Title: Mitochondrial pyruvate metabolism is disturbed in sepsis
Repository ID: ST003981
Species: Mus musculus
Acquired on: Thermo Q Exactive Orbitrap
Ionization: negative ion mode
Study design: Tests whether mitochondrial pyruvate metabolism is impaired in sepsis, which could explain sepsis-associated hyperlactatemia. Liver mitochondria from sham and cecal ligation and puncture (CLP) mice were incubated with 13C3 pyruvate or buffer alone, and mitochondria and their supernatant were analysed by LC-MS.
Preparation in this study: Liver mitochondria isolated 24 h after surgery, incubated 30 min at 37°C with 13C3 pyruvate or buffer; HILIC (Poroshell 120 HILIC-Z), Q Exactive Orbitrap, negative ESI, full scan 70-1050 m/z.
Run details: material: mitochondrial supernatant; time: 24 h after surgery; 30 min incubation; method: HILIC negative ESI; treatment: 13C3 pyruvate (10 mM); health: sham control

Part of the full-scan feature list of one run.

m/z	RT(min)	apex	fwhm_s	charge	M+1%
114.092	12.38	2.2e6	68	-	-
99.045	12.38	1.1e6	79	-	-
219.143	12.38	9.1e5	172	-	-
147.030	12.38	4.0e5	7	-	-
230.103	12.39	5.0e5	114	-	-
141.019	12.42	4.6e5	4	-	-
171.030	12.45	3.9e5	9	-	-
211.058	12.46	3.7e5	59	-	-
139.040	12.46	3.3e5	7	-	-
218.139	12.48	7.7e6	205	-	-
389.243	12.53	3.9e5	21	-	-
147.030	12.54	4.9e5	7	-	-
154.015	12.55	2.6e6	35	1	7
186.077	12.55	1.6e6	192	-	-
171.030	12.57	3.8e5	9	-	-
212.056	12.61	5.8e5	58	-	-
87.009	12.62	9.7e6	167	-	-
155.002	12.62	8.1e6	21	-	-
113.024	12.62	4.1e6	124	-	-
140.072	12.63	3.3e5	136	-	-
112.040	12.64	4.9e5	207	-	-
147.030	12.65	4.6e5	5	-	-
139.040	12.67	4.0e5	15	-	-
210.077	12.70	6.5e5	81	-	-
152.072	12.70	5.1e5	227	-	-
226.072	12.71	3.7e5	38	-	-
141.019	12.72	4.3e5	9	-	-
171.030	12.72	3.5e5	6	-	-
316.138	12.76	5.5e5	58	-	-
198.077	12.77	1.0e6	79	-	-
157.051	12.77	9.0e5	131	-	-
115.004	12.80	1.2e6	36	-	-
147.030	12.81	6.1e5	11	-	-
139.040	12.81	4.5e5	4	-	-
171.030	12.82	4.5e5	7	-	-
155.002	12.86	8.4e6	25	-	-
144.067	12.86	2.3e6	184	1	7
168.067	12.86	1.1e6	251	-	-
135.045	12.86	4.2e5	54	-	-
254.960	12.87	3.7e5	117	-	-
240.124	12.91	7.3e5	65	-	-
147.030	12.91	6.3e5	4	-	-
304.175	12.91	3.2e5	77	-	-
228.087	12.92	5.2e5	132	-	-
139.040	12.92	4.1e5	2	-	-
129.056	12.93	5.6e6	129	1	7
169.048	12.93	3.7e6	69	1	7
169.017	12.93	1.5e6	375	-	-
246.170	12.93	4.6e5	66	-	-
284.113	12.93	3.2e5	35	-	-
302.159	12.94	9.5e5	98	1	22
171.030	12.94	4.2e5	8	-	-
141.019	12.96	3.9e5	5	-	-
89.049	12.97	8.1e5	50	-	-
243.142	12.99	4.6e5	71	-	-
88.048	13.00	7.6e6	70	1	2
87.046	13.00	1.2e6	9	-	-
147.030	13.00	8.1e5	4	-	-
139.040	13.00	3.9e5	5	-	-
119.035	13.01	2.6e6	913	-	-
183.033	13.02	4.5e5	55	-	-
318.154	13.04	3.4e5	71	-	-
242.139	13.05	3.1e6	92	-	-
112.986	13.06	7.7e6	10	-	-
230.175	13.09	8.8e5	214	-	-
169.050	13.10	2.0e6	62	-	-
125.061	13.10	1.5e6	117	-	-
226.108	13.10	1.4e6	79	-	-
147.030	13.10	1.2e6	8	-	-
240.124	13.10	8.2e5	34	-	-
173.101	13.10	4.9e5	162	-	-
139.040	13.10	4.8e5	6	-	-
171.030	13.10	4.7e5	23	-	-
182.046	13.10	4.5e5	46	-	-
112.986	13.11	9.2e6	3	-	-
155.002	13.17	8.7e6	8	-	-
150.056	13.17	1.4e6	199	1	9
163.004	13.17	4.2e5	6	-	-
141.019	13.17	3.4e5	5	-	-
244.082	13.17	3.1e5	106	-	-
139.040	13.18	3.6e5	5	-	-
110.976	13.19	3.7e5	8	-	-
134.025	13.19	4.0e5	322	-	-
174.077	13.19	3.2e5	173	-	-
130.944	13.20	1.1e7	135	-	-
171.066	13.20	3.0e6	107	1	10
94.030	13.20	2.4e6	1491	-	-
154.087	13.21	2.1e6	94	-	-
128.072	13.25	6.0e5	275	-	-
189.064	13.25	3.8e5	8	-	-
155.002	13.29	8.3e6	11	-	-
139.040	13.30	4.2e5	5	-	-
103.004	13.36	3.4e6	23	-	-
94.981	13.36	3.2e6	307	-	-
108.996	13.36	1.6e6	277	-	-
401.116	13.36	1.0e6	27	1	19
173.957	13.37	5.4e5	217	-	-
126.020	13.38	8.9e5	36	-	-
141.056	13.39	2.7e6	26	-	-
417.081	13.39	3.7e5	19	-	-
379.134	13.40	6.0e6	25	1	15
133.014	13.40	4.6e6	11	-	-
139.040	13.40	3.9e5	10	-	-
217.002	13.42	3.4e5	29	-	-
83.050	13.42	3.4e5	76	-	-
127.040	13.44	3.8e6	60	1	7
155.002	13.45	8.0e6	5	-	-
133.014	13.45	5.5e6	3	-	-
258.206	13.46	4.3e5	70	-	-
212.910	13.49	8.5e5	38	-	-
155.002	13.52	8.1e6	4	-	-
139.040	13.52	3.6e5	3	-	-
154.947	13.55	1.2e6	206	-	-
433.054	13.57	4.3e5	23	-	-
240.124	13.62	7.2e5	8	-	-
240.087	13.64	4.0e5	49	-	-
139.040	13.65	3.8e5	11	-	-
228.196	13.66	6.7e5	69	-	-
232.978	13.67	8.2e5	236	-	-
251.055	13.67	6.9e5	25	-	-
274.165	13.69	1.1e6	87	-	-
199.022	13.69	3.6e5	23	-	-
191.092	13.73	1.4e6	46	-	-
144.075	13.73	4.0e5	66	-	-
147.030	13.74	1.0e7	10	-	-
155.002	13.74	7.9e6	27	-	-
172.134	13.74	3.7e5	139	-	-
271.202	13.80	5.0e5	95	-	-
172.958	13.81	5.6e6	277	-	-
161.082	13.81	1.6e6	61	-	-
186.973	13.81	1.3e6	184	-	-
174.955	13.81	3.7e5	128	-	-
210.113	13.82	7.8e5	140	-	-
182.118	13.82	6.8e5	112	-	-
179.035	13.82	4.9e5	35	-	-
353.160	13.82	4.0e5	20	-	-
129.019	13.86	6.1e6	21	-	-
230.139	13.86	4.2e5	87	-	-
214.108	13.87	9.2e5	172	-	-
341.242	13.88	1.5e6	118	-	-
240.124	13.88	7.9e5	31	-	-
263.212	13.89	3.4e5	97	-	-
255.106	13.91	4.0e5	41	-	-
252.123	13.92	8.4e5	53	-	-
182.082	13.96	1.2e6	144	-	-
242.176	13.97	5.8e5	77	-	-
199.007	13.97	3.5e5	29	-	-
210.040	13.98	4.9e5	28	-	-
166.051	13.98	5.8e5	46	-	-
223.084	13.98	4.0e5	25	-	-
256.118	14.01	9.8e5	211	-	-
279.045	14.01	3.3e5	23	-	-
143.071	14.02	5.0e6	84	-	-
197.043	14.02	4.0e6	28	1	7
158.082	14.02	3.7e6	106	1	7
164.072	14.02	4.1e5	81	-	-
141.019	14.02	3.7e5	5	-	-
215.017	14.02	3.4e5	29	-	-
138.092	14.04	3.2e5	73	-	-
139.040	14.04	3.2e5	15	-	-
253.069	14.05	4.4e5	18	-	-
312.144	14.05	3.8e5	46	-	-
129.019	14.06	6.7e6	20	1	5
211.028	14.07	3.3e5	21	-	-
342.246	14.11	3.2e5	97	-	-
214.181	14.12	7.1e6	158	1	14
131.035	14.12	6.4e6	54	-	-
254.103	14.13	3.0e6	44	-	-
232.155	14.14	3.1e5	92	-	-
270.097	14.15	5.2e5	44	-	-
206.118	14.19	4.2e5	62	-	-
225.113	14.19	3.5e5	50	-	-
130.087	14.21	6.8e5	99	-	-
163.025	14.21	3.2e5	46	-	-
272.149	14.22	3.2e5	132	-	-
132.038	14.25	3.4e5	41	-	-
286.165	14.26	8.1e5	143	-	-
129.092	14.27	1.1e6	97	-	-
124.040	14.29	6.8e5	60	-	-
188.056	14.30	4.1e6	21	1	7
85.066	14.30	4.8e5	42	-	-
149.009	14.31	5.0e5	27	-	-
270.134	14.32	7.0e5	37	-	-
216.909	14.36	3.6e5	30	-	-
96.960	14.38	7.1e6	39	-	-
264.963	14.40	3.3e5	24	-	-
200.949	14.41	3.4e5	26	-	-
118.999	14.42	7.9e5	22	-	-
248.998	14.42	3.8e5	27	-	-
244.939	14.44	8.7e5	24	-	-
155.035	14.46	3.3e5	9	-	-
166.996	14.47	2.9e6	27	-	-
227.017	14.47	4.6e5	27	-	-
147.019	14.47	3.8e5	25	-	-
243.050	14.51	3.8e5	18	-	-
299.920	14.52	4.0e5	18	-	-
276.964	14.53	3.5e5	14	-	-
201.077	14.56	1.3e6	30	1	11
98.956	14.59	3.7e5	34	-	-
131.071	14.61	1.2e6	65	-	-
